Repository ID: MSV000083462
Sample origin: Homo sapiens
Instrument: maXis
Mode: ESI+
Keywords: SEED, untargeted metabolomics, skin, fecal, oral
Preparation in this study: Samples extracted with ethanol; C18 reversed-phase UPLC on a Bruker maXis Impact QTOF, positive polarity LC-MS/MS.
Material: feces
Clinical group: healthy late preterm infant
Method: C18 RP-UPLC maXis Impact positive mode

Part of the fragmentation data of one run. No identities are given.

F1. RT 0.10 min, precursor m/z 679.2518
Big peaks [above 50% of base peak]: m/z 365.1357 337.1055
Mid-size peaks [10-50%]: m/z 366.1374 338.1060
Small peaks [below 10%]: m/z 367.1440 243.0993

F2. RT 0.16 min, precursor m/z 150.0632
Big peaks [above 50% of base peak]: m/z 105.0354
Mid-size peaks [10-50%]: m/z 106.0390 95.0501 77.0396
Small peaks [below 10%]: m/z 77.0266

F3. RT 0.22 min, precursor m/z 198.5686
Big peaks [above 50% of base peak]: m/z 162.9941 84.9602
Mid-size peaks [10-50%]: m/z 190.9876 178.9716 172.9789 160.9608 150.9750 146.0305 144.9836 134.9955 132.9664 130.0182 129.0207 128.0191 126.9731 123.0127 110.0107 108.9628 105.0356 105.0031 102.9706 86.9929

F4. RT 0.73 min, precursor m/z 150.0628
Big peaks [above 50% of base peak]: m/z 105.0351
Mid-size peaks [10-50%]: m/z 106.0400 95.0498 77.0392
Small peaks [below 10%]: m/z 105.0139

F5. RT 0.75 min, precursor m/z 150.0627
Big peaks [above 50% of base peak]: m/z 105.0351
Mid-size peaks [10-50%]: m/z 95.0496 77.0391
Small peaks [below 10%]: m/z 106.0372 78.0464

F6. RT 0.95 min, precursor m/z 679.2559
Big peaks [above 50% of base peak]: m/z 365.1360 337.1064
Mid-size peaks [10-50%]: m/z 366.1392 338.1081
Small peaks [below 10%]: m/z 367.1430 188.0721

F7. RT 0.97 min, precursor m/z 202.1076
Big peaks [above 50% of base peak]: m/z 146.0595 118.0653
Mid-size peaks [10-50%]: m/z 188.0698 170.0593 159.0925 144.0803 143.0741 142.0647 132.0787 130.0652 117.0634 115.0543
Small peaks [below 10%]: m/z 145.0656 131.0719 125.0596 91.0552

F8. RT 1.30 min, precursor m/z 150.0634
Big peaks [above 50% of base peak]: m/z 105.0352
Mid-size peaks [10-50%]: m/z 95.0496 77.0394
Small peaks [below 10%]: m/z 106.0407

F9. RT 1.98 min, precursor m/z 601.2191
Big peaks [above 50% of base peak]: m/z 287.1022
Mid-size peaks [10-50%]: m/z 337.1064 288.1055
Small peaks [below 10%]: m/z 338.1084 285.1636 270.0753

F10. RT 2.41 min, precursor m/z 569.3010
Big peaks [above 50% of base peak]: m/z 323.2007
Mid-size peaks [10-50%]: m/z 389.2362 371.2249 353.2128 337.1105 324.2071 245.1888 196.1353 164.1116
Small peaks [below 10%]: m/z 534.2864 533.2818 372.2303 354.2133 325.2118 277.1964 255.1258 230.1441 229.1658 210.1191 194.1191 186.1127 145.0526

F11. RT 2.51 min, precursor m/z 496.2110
Big peaks [above 50% of base peak]: m/z 185.0842
Mid-size peaks [10-50%]: m/z 209.0849 153.0573
Small peaks [below 10%]: m/z 403.0976 337.1140 281.1061 263.0951 251.0957 227.0947 198.0897 197.0851 194.0602 186.0865 170.0604 167.0728 154.0646 133.0523 115.0403 85.0317

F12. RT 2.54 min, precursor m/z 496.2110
Big peaks [above 50% of base peak]: m/z 185.0835
Mid-size peaks [10-50%]: m/z 209.0843 186.0895 153.0570
Small peaks [below 10%]: m/z 281.1377 281.1064 263.0943 251.1311 251.0983 227.0950 210.0950 197.0852 194.0578 178.0656 175.1209 170.0609 167.0698 154.0650 133.0539 125.0623 115.0417 87.0481

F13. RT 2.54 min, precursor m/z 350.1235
Big peaks [above 50% of base peak]: m/z 106.0674
Mid-size peaks [10-50%]: m/z 192.0511 174.0583 164.0548 160.0456 146.0626 118.0668 114.0394 114.0030
Small peaks [below 10%]: m/z 212.0818 211.0764 193.0613 185.0828 165.0657 162.0399 153.0554 147.0294 137.0731 130.0684 121.0123 107.0701 79.0573

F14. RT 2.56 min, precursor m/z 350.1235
Big peaks [above 50% of base peak]: m/z 106.0673
Mid-size peaks [10-50%]: m/z 192.0506 174.0583 165.0679 164.0558 160.0456 146.0627 118.0676 114.0394 114.0030
Small peaks [below 10%]: m/z 259.0958 211.0757 193.0599 162.0401 147.0293 137.0734 137.0452 130.0669 121.0124 107.0709 91.0562 79.0577

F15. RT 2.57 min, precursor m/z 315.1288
Big peaks [above 50% of base peak]: m/z 149.0628
Mid-size peaks [10-50%]: m/z 157.0889 105.0354 85.0309
Small peaks [below 10%]: m/z 259.1229 241.1095 175.0994 150.0658 144.1037 139.0784 111.0826 106.0390 83.0875

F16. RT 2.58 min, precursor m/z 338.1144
Big peaks [above 50% of base peak]: m/z 338.1146 322.1479 246.0481 137.0630
Mid-size peaks [10-50%]: m/z 306.0523 258.0426 215.0316 197.0155 188.0885 85.0325

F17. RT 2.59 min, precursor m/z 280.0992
Big peaks [above 50% of base peak]: m/z 204.0478 156.0146 124.0894 108.0467
Mid-size peaks [10-50%]: m/z 213.1179 186.0370 92.0518
Small peaks [below 10%]: m/z 280.0984 214.1207 206.0446 205.0507 158.0103 157.0173 125.0920 123.0807 122.0738 120.0580 110.0624 109.0494 107.0627 95.0623 93.0565

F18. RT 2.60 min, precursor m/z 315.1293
Big peaks [above 50% of base peak]: m/z 149.0629
Mid-size peaks [10-50%]: m/z 150.0666 105.0358
Small peaks [below 10%]: m/z 175.1012 157.0906 144.1039 139.0773 111.0826 106.0383 85.0310 83.0875

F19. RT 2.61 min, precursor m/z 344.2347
Big peaks [above 50% of base peak]: m/z 133.0886 89.0621
Mid-size peaks [10-50%]: m/z 327.2078 177.1163 163.0782 105.0354
Small peaks [below 10%]: m/z 306.0544 294.0550 291.0318 283.1799 279.0313 258.0486 247.0567 246.0480 239.1544 178.1207 134.0908 90.0644 87.0469

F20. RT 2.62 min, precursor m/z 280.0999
Big peaks [above 50% of base peak]: m/z 204.0483 124.0898 108.0471
Mid-size peaks [10-50%]: m/z 213.1181 186.0373 156.0149 92.0520
Small peaks [below 10%]: m/z 280.1003 214.1208 206.0449 205.0507 157.0175 125.0925 125.0747 123.0808 122.0740 120.0584 110.0625 109.0501 107.0628 95.0628 93.0571

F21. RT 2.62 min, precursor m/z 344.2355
Big peaks [above 50% of base peak]: m/z 133.0889 89.0620
Mid-size peaks [10-50%]: m/z 177.1165 163.0788 105.0358
Small peaks [below 10%]: m/z 327.2078 306.0548 283.1837 265.1096 258.0523 246.0502 239.1554 195.1257 178.1190 164.0803 151.1010 134.0912 107.0734 106.0403 95.0511 90.0649 87.0474

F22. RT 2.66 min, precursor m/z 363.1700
Big peaks [above 50% of base peak]: m/z 363.1707
Mid-size peaks [10-50%]: m/z 305.1628
Small peaks [below 10%]: m/z 353.0675 347.1745 306.1709 241.1688 211.0814 171.0864 164.0802 163.0798 105.0356 93.0719

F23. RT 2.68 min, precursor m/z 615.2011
Big peaks [above 50% of base peak]: m/z 337.1115
Mid-size peaks [10-50%]: m/z 338.1160 301.0792
Small peaks [below 10%]: m/z 339.1200

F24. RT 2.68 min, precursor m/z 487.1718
Big peaks [above 50% of base peak]: m/z 301.0797
Mid-size peaks [10-50%]: m/z 302.0860 209.0831
Small peaks [below 10%]: m/z 485.2470 388.2011 303.0765 297.1368 281.1399 237.1673 226.0277 210.0846 181.1043 149.0649

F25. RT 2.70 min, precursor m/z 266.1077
Big peaks [above 50% of base peak]: m/z 130.0526 91.0566 84.0466
Mid-size peaks [10-50%]: m/z 148.0641 102.0575
Small peaks [below 10%]: m/z 249.1649 145.1037 131.0566 92.0590

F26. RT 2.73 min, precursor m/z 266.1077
Big peaks [above 50% of base peak]: m/z 130.0526 91.0562 84.0464
Mid-size peaks [10-50%]: m/z 148.0627 102.0581
Small peaks [below 10%]: m/z 249.1656 221.1648 215.0295 133.0693 131.0543 130.0253 125.0637 121.1007 119.0873 105.0708 92.0592 85.0496

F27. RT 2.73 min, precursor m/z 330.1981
Big peaks [above 50% of base peak]: m/z 149.0629
Mid-size peaks [10-50%]: m/z 151.0786 123.0838 105.0356
Small peaks [below 10%]: m/z 330.1980 150.0665 144.1045 105.0717 95.0883 85.0312

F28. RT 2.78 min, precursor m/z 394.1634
Big peaks [above 50% of base peak]: m/z 300.1175 216.0926
Mid-size peaks [10-50%]: m/z 301.1188 246.1032 240.0932 230.1091 217.0945
Small peaks [below 10%]: m/z 361.1335 315.1285 302.1214 283.1010 272.1183 268.0905 258.1039 247.1107 242.1060 241.0965 226.0815 218.1051 204.0944 203.0826 167.0744

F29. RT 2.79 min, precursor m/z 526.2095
Big peaks [above 50% of base peak]: m/z 300.1154 216.0930
Mid-size peaks [10-50%]: m/z 394.1649 393.1607 361.1345 301.1201 240.0921 230.1082 217.0981
Small peaks [below 10%]: m/z 410.2124 375.1501 343.1226 337.1114 333.1370 329.0970 315.1247 283.1555 268.0903 258.1049 246.1071 241.0942 204.0921

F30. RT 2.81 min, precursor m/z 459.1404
Big peaks [above 50% of base peak]: m/z 208.0334 182.0533
Mid-size peaks [10-50%]: m/z 327.0938 209.0353
Small peaks [below 10%]: m/z 328.0951 210.0298 184.0493 183.0563

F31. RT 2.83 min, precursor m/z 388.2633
Big peaks [above 50% of base peak]: m/z 133.0891 89.0625
Mid-size peaks [10-50%]: m/z 371.2361 177.1163
Small peaks [below 10%]: m/z 372.2401 327.2079 239.1537 221.1429 205.0940 178.1201 134.0924 107.0717 90.0651 87.0479

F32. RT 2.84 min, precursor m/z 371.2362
Big peaks [above 50% of base peak]: m/z 133.0888 89.0624
Mid-size peaks [10-50%]: m/z 177.1172
Small peaks [below 10%]: m/z 369.2034 285.0756 196.1467 175.0799 134.0927 131.0686 117.0555 107.0722 99.0457 90.0650 87.0460

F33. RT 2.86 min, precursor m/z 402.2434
Big peaks [above 50% of base peak]: m/z 133.0897 103.0416
Mid-size peaks [10-50%]: m/z 349.1906 177.1192 131.0748 89.0626 87.0475
Small peaks [below 10%]: m/z 385.2160 271.1767 234.1342 207.1282 199.1138 175.1013 163.1037 159.1218 157.1060 147.1198 147.0720 137.1010 134.0969 104.0439 103.0755

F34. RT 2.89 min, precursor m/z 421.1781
Big peaks [above 50% of base peak]: m/z 421.1791
Mid-size peaks [10-50%]: m/z 363.1728
Small peaks [below 10%]: m/z 419.2915 418.2917 364.1745 319.1434 305.1642 202.1103 180.9931 169.0910 163.1205 162.9849 157.1072 153.0950 152.9984 151.1171 151.0435 147.0841 137.0636 131.0885

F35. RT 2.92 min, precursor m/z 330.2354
Big peaks [above 50% of base peak]: m/z 149.0630
Mid-size peaks [10-50%]: m/z 116.1091 105.0360
Small peaks [below 10%]: m/z 330.2361 150.0672 123.1198 85.0306

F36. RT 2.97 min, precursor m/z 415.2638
Big peaks [above 50% of base peak]: m/z 202.1131 133.0894 89.0626
Mid-size peaks [10-50%]: m/z 216.1280 177.1162 145.0514 123.1206
Small peaks [below 10%]: m/z 413.2027 261.1063 249.0735 241.1117 231.0585 228.1263 217.1313 159.0695 134.0900 107.0732 102.0951 90.0652 87.0470 84.0847 81.0733

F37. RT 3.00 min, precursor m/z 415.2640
Big peaks [above 50% of base peak]: m/z 133.0896 89.0624
Mid-size peaks [10-50%]: m/z 249.0737 202.1121 177.1171 145.0513
Small peaks [below 10%]: m/z 259.0917 258.0315 247.0373 241.0989 225.1050 216.1290 155.0905 149.0619 148.0896 134.0917 115.0424 107.0533 99.0483 97.0661 87.0448 81.0749

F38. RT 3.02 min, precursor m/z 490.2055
Big peaks [above 50% of base peak]: m/z 271.2121 253.2013
Mid-size peaks [10-50%]: m/z 351.1713 272.2152 254.2040 199.1530 159.1214 157.1050 147.1205 145.1048 133.1049
Small peaks [below 10%]: m/z 213.1678 200.1569 197.1369 187.1534 185.1379 183.1214 173.1359 171.1196 143.0885 131.0894 122.0310

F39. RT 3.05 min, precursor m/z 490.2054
Big peaks [above 50% of base peak]: m/z 253.2027
Mid-size peaks [10-50%]: m/z 390.2197 371.2686 354.2613 353.2553 272.2154 271.2124 254.2038 199.1516 197.1377 183.1205 159.1211 157.1064 145.1045 133.1047 131.0910
Small peaks [below 10%]: m/z 269.1966 235.0881 211.1537 187.1518 149.1375 147.1204

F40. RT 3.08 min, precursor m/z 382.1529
Big peaks [above 50% of base peak]: m/z 201.0710 178.0909 160.0468 106.0678
Mid-size peaks [10-50%]: m/z 333.0986 305.1021 285.1306 259.0796 247.0806 233.0973 231.0642 219.0825 216.0701 213.0709 206.0858 200.0429 187.0581 173.0755 146.0637 127.0533 118.0685 114.0403

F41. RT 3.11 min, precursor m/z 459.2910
Big peaks [above 50% of base peak]: m/z 133.0894 89.0622
Mid-size peaks [10-50%]: m/z 177.1166
Small peaks [below 10%]: m/z 239.1542 221.1440 178.1193 175.1002 159.0834 134.0930 131.0716 130.0881 107.0739 90.0660 87.0467

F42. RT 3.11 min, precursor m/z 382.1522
Big peaks [above 50% of base peak]: m/z 201.0702 178.0903 173.0759 160.0471 106.0674
Mid-size peaks [10-50%]: m/z 333.0992 305.1031 285.1291 259.0791 247.0807 233.0979 231.0614 217.0715 216.0731 213.0716 206.0861 200.0424 187.0573 146.0638 127.0525 118.0674 114.0399

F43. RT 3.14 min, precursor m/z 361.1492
Big peaks [above 50% of base peak]: m/z 273.1293
Mid-size peaks [10-50%]: m/z 361.1495 333.1529 301.1247 283.1152 274.1343 255.1183 241.1033 227.1231 213.1076 200.1008 199.1272 163.0795 105.0371
Small peaks [below 10%]: m/z 315.1409 302.1300 271.1158 256.1219 242.1100 201.1042 181.0551 164.0793

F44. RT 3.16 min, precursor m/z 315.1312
Big peaks [above 50% of base peak]: m/z 149.0638
Mid-size peaks [10-50%]: m/z 150.0666 105.0364
Small peaks [below 10%]: m/z 151.0437 106.0406

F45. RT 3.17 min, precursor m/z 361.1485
Big peaks [above 50% of base peak]: m/z 273.1310 163.0796 105.0367
Mid-size peaks [10-50%]: m/z 301.1277 283.1143 274.1336 255.1188 241.1044 227.1251 213.1098 201.1296 199.1275 181.0565 106.0415
Small peaks [below 10%]: m/z 214.1155 200.0991 194.0875 178.0899 164.0838 152.0755 151.0809 119.0867

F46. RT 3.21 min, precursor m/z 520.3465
Big peaks [above 50% of base peak]: m/z 133.0894 89.0625
Mid-size peaks [10-50%]: m/z 503.3212 177.1166
Small peaks [below 10%]: m/z 504.3231 415.2657 265.1686 221.1440 178.1209 175.1007 134.0932 131.0753 107.0744 90.0658 87.0470

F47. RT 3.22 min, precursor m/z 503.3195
Big peaks [above 50% of base peak]: m/z 133.0894 89.0623
Mid-size peaks [10-50%]: m/z 177.1169 126.0585
Small peaks [below 10%]: m/z 402.1477 239.1517 221.1400 204.0934 175.1022 156.0825 144.0687 138.0579 134.0927 131.0739 107.0752 90.0668 87.0472

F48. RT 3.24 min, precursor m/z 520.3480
Big peaks [above 50% of base peak]: m/z 133.0899 89.0627
Mid-size peaks [10-50%]: m/z 503.3230 221.1439 177.1179 103.0411
Small peaks [below 10%]: m/z 337.1164 293.1412 283.1887 267.1634 265.1125 253.2068 178.1232 175.0996 137.0613 134.0917 131.0745 109.0680 107.0750 104.0473 90.0657 87.0470

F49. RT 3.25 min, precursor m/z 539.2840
Big peaks [above 50% of base peak]: m/z 539.2830
Mid-size peaks [10-50%]: m/z 481.2763
Small peaks [below 10%]: m/z 483.2785 482.2806 406.2363 337.1113 323.1566 283.1737 279.2174 269.1936 265.1618 255.2161 253.1988 181.0531 167.0746 159.0839 157.1049 145.1024 133.1047 123.0837 107.0891 93.0724

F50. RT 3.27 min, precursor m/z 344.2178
Big peaks [above 50% of base peak]: m/z 344.2175 239.1349 181.0554 165.0958 147.0851 137.1010 119.0894 95.0889 85.0315
Mid-size peaks [10-50%]: m/z 285.1433 267.1308 240.1382 163.0804 144.1062 140.0503 109.1051 105.0364 91.0580
Small peaks [below 10%]: m/z 182.0585 138.1031 120.0934 105.0728

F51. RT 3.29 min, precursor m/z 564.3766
Big peaks [above 50% of base peak]: m/z 133.0900 89.0629
Mid-size peaks [10-50%]: m/z 547.3506 221.1450 177.1176
Small peaks [below 10%]: m/z 564.3755 548.3524 309.1988 265.1730 178.1208 175.1025 134.0936 131.0745 107.0742 90.0663 87.0471

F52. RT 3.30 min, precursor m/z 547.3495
Big peaks [above 50% of base peak]: m/z 133.0900 89.0628
Mid-size peaks [10-50%]: m/z 333.2320 177.1175 126.0254
Small peaks [below 10%]: m/z 494.2751 476.2598 460.2611 458.2508 412.2949 351.2431 337.2637 337.1160 319.2514 227.1499 209.1376 208.0690 175.1034 134.0951 131.0727 90.0665 87.0468

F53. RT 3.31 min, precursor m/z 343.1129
Big peaks [above 50% of base peak]: m/z 181.0548
Mid-size peaks [10-50%]: m/z 163.0812 153.0594 140.0519 105.0368 95.0886
Small peaks [below 10%]: m/z 341.1989 239.1364 182.0594 171.0719 165.0951 155.0748 147.0852 145.0720 144.1041 137.1008 137.0646 130.1269 123.0478 109.1033 106.0408 85.0321

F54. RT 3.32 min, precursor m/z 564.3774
Big peaks [above 50% of base peak]: m/z 133.0901 89.0628
Mid-size peaks [10-50%]: m/z 547.3512 177.1179
Small peaks [below 10%]: m/z 564.3766 548.3557 415.2638 371.2395 365.1471 337.1161 267.1665 265.1741 249.1205 221.1429 178.1225 175.1017 135.1057 134.0950 131.0748 103.0435 90.0672 87.0478

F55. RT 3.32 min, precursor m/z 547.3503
Big peaks [above 50% of base peak]: m/z 476.2612 458.2506 337.1155 333.2329 133.0904 126.0261 89.0627
Mid-size peaks [10-50%]: m/z 494.2729 412.2984 351.2457 337.2614 334.2308 319.2534 315.2214 267.1676 233.0841 227.1507 223.1525 209.1387 208.0708 177.1167 157.1064

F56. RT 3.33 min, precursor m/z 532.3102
Big peaks [above 50% of base peak]: m/z 211.1759 193.1660
Mid-size peaks [10-50%]: m/z 494.2705 478.2760 476.2622 460.2637 351.2424 335.2498 333.2309 267.1667 175.1544 159.1219 149.1378 145.1051 137.1009 135.1210 133.1053 126.0267 123.0849 119.0898 109.1046 109.0690

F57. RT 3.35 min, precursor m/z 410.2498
Big peaks [above 50% of base peak]: m/z 271.2144 253.2032 159.1217
Mid-size peaks [10-50%]: m/z 272.2177 254.2066 229.1664 213.1697 211.1547 199.1532 197.1395 173.1380 171.1226 157.1060 147.1223 145.1055 133.1064 131.0914
Small peaks [below 10%]: m/z 251.1880 161.1398 160.1263 158.1109 107.0894

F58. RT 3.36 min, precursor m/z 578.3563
Big peaks [above 50% of base peak]: m/z 267.1652
Mid-size peaks [10-50%]: m/z 337.1164 271.1772 268.1715 253.1675 103.0429
Small peaks [below 10%]: m/z 523.2911 392.2036 366.1528 365.1480 338.1165 272.1828 267.1278 266.1443 265.1483 209.1634 181.0556 159.0864 147.0681 133.0911 126.0254 89.0649

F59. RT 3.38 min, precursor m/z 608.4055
Big peaks [above 50% of base peak]: m/z 133.0903 89.0630
Mid-size peaks [10-50%]: m/z 591.3784 177.1180
Small peaks [below 10%]: m/z 608.4037 592.3802 327.2135 309.2005 267.1652 265.1734 221.1454 178.1207 175.1019 134.0933 131.0747 107.0735 90.0671 87.0479

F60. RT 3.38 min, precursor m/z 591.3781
Big peaks [above 50% of base peak]: m/z 133.0901 89.0633
Mid-size peaks [10-50%]: m/z 275.0977 177.1180
Small peaks [below 10%]: m/z 572.2716 554.2646 337.1166 265.1748 221.1437 178.1213 175.1019 134.0946 131.0745 126.0262 117.0954 107.0746 90.0656 87.0475

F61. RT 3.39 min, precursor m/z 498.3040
Big peaks [above 50% of base peak]: m/z 462.2820 181.0554
Mid-size peaks [10-50%]: m/z 496.2978 495.2948 463.2855 337.2633 267.1658 208.0692 199.1550 126.0257
Small peaks [below 10%]: m/z 480.2992 464.2844 338.2662 319.2536 227.1874 213.1720 182.0584 159.1223 157.1048 147.1221 145.1051 107.0887

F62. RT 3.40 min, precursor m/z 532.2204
Big peaks [above 50% of base peak]: m/z 295.2149 277.2036
Mid-size peaks [10-50%]: m/z 532.2221 515.1935 416.2385 393.1848 327.1887 296.2184 278.2076 253.2030 251.1867 221.1392 215.1871 211.1547 209.1393 183.1220 171.1222 159.1217 157.1063 155.0898 145.1062 122.0309

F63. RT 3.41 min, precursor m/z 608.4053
Big peaks [above 50% of base peak]: m/z 133.0900 89.0633
Mid-size peaks [10-50%]: m/z 591.3792 267.1649 177.1172
Small peaks [below 10%]: m/z 608.4054 592.3846 415.2621 365.1490 337.1130 291.1276 268.1685 265.1702 221.1444 179.1219 178.1226 175.1031 134.0932 131.0764 103.0425 90.0671 87.0478
